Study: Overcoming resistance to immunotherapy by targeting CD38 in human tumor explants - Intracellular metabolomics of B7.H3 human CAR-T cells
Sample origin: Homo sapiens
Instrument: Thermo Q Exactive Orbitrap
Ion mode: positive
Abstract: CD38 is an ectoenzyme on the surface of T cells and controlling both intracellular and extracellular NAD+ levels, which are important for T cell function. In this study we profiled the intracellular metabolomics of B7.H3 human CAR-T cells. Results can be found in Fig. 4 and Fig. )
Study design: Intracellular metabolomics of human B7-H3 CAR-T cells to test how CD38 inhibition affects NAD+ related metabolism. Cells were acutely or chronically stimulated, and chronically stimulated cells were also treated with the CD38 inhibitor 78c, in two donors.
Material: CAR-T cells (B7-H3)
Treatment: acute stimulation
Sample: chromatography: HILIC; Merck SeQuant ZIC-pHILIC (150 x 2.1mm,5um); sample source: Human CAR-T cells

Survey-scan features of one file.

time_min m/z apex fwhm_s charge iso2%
0.38 112.087 2.8e7 5 1 -
0.38 73.076 1.7e7 5 1 -
0.38 98.071 1.3e7 5 1 -
0.38 137.082 1.2e7 5 1 16
0.38 140.082 1.1e7 5 1 -
0.38 122.071 8.8e6 5 1 1
0.38 151.098 8.7e6 5 1 8
0.38 101.071 7.9e6 5 - -
0.38 154.098 7.5e6 5 - -
0.38 110.071 6.7e6 5 1 -
0.38 136.087 6.6e6 5 1 10
0.38 97.076 6.4e6 5 1 11
0.38 179.093 5.7e6 5 1 -
0.38 163.098 5.4e6 5 1 5
0.38 155.093 4.9e6 5 - -
0.38 193.109 4.9e6 5 - -
0.38 111.092 4.6e6 5 - -
0.38 126.103 4.6e6 5 - -
0.38 149.082 4.4e6 5 - -
0.38 152.082 4.3e6 5 1 -
0.38 181.108 4.3e6 5 - -
0.38 145.097 4.1e6 5 - -
0.38 115.087 4.1e6 5 - -
0.38 167.093 4.0e6 5 - -
0.38 168.113 4.0e6 5 - -
0.38 126.066 3.9e6 5 - -
0.38 139.098 3.9e6 5 - -
0.38 169.108 3.9e6 5 - -
0.38 144.113 3.9e6 5 - -
0.38 156.077 3.9e6 5 - -
0.38 170.092 3.8e6 5 - -
0.38 166.098 3.8e6 5 1 -
0.38 125.082 3.8e6 5 - -
0.38 117.066 3.7e6 5 - -
0.38 217.120 3.7e6 5 - -
0.38 128.082 3.6e6 5 - -
0.38 123.067 3.6e6 5 - -
0.38 113.071 3.6e6 5 - -
0.38 175.098 3.6e6 5 - -
0.38 138.103 3.5e6 5 - -
0.38 220.119 3.5e6 5 - -
0.38 127.087 3.3e6 5 - -
0.38 138.066 3.2e6 5 - -
0.38 194.104 3.2e6 5 - -
0.47 85.076 5.6e6 5 1 -
0.71 112.087 3.8e7 5 1 -
0.71 73.076 3.3e7 5 1 -
0.71 98.071 2.2e7 5 1 -
0.71 140.082 1.5e7 5 1 -
0.71 137.082 1.5e7 5 1 14
0.71 101.071 1.5e7 5 1 -
0.71 97.076 1.2e7 5 1 8
0.71 151.098 1.1e7 5 1 8
0.71 154.098 1.0e7 5 - -
0.71 122.071 9.8e6 5 1 -
0.71 110.071 9.6e6 5 1 3
0.71 136.087 7.9e6 5 1 11
0.71 179.093 7.6e6 5 1 -
0.71 155.093 7.2e6 5 - -
0.71 163.098 6.6e6 5 1 -
0.71 193.109 6.5e6 5 - -
0.71 115.087 6.3e6 5 - -
0.71 126.103 6.0e6 5 1 -
0.71 145.097 6.0e6 5 - -
0.71 169.108 5.9e6 5 - -
0.71 117.066 5.8e6 5 - -
0.71 170.093 5.7e6 5 - -
0.71 144.113 5.7e6 5 - -
0.71 167.093 5.7e6 5 - -
0.71 139.098 5.5e6 5 - -
0.71 149.082 5.5e6 5 1 14
0.71 156.077 5.5e6 5 - -
0.71 152.082 5.5e6 5 1 -
0.71 126.066 5.5e6 5 - -
0.71 113.071 5.4e6 5 - -
0.71 168.113 5.3e6 5 - -
0.71 181.109 5.3e6 5 - -
0.71 111.092 5.2e6 5 1 40
0.71 166.098 5.2e6 5 1 -
0.71 85.076 5.0e6 11 - -
0.71 123.067 5.0e6 5 - -
0.71 217.120 4.9e6 5 - -
0.71 128.082 4.8e6 5 - -
0.71 138.103 4.8e6 5 - -
0.71 220.119 4.7e6 5 - -
0.71 127.087 4.7e6 5 - -
0.71 141.077 4.5e6 5 - -
0.71 125.082 4.5e6 5 - -
0.71 150.103 4.2e6 5 - -
0.71 175.098 4.2e6 5 - -
0.71 165.114 4.1e6 5 - -
0.71 194.104 4.1e6 5 - -
0.71 102.066 4.1e6 5 - -
0.71 208.119 4.1e6 5 - -
0.71 138.066 4.1e6 5 - -
0.71 197.104 4.0e6 5 - -
0.71 87.092 4.0e6 5 - -
0.71 114.066 3.9e6 5 - -
0.71 130.098 3.8e6 5 - -
0.71 131.082 3.8e6 5 - -
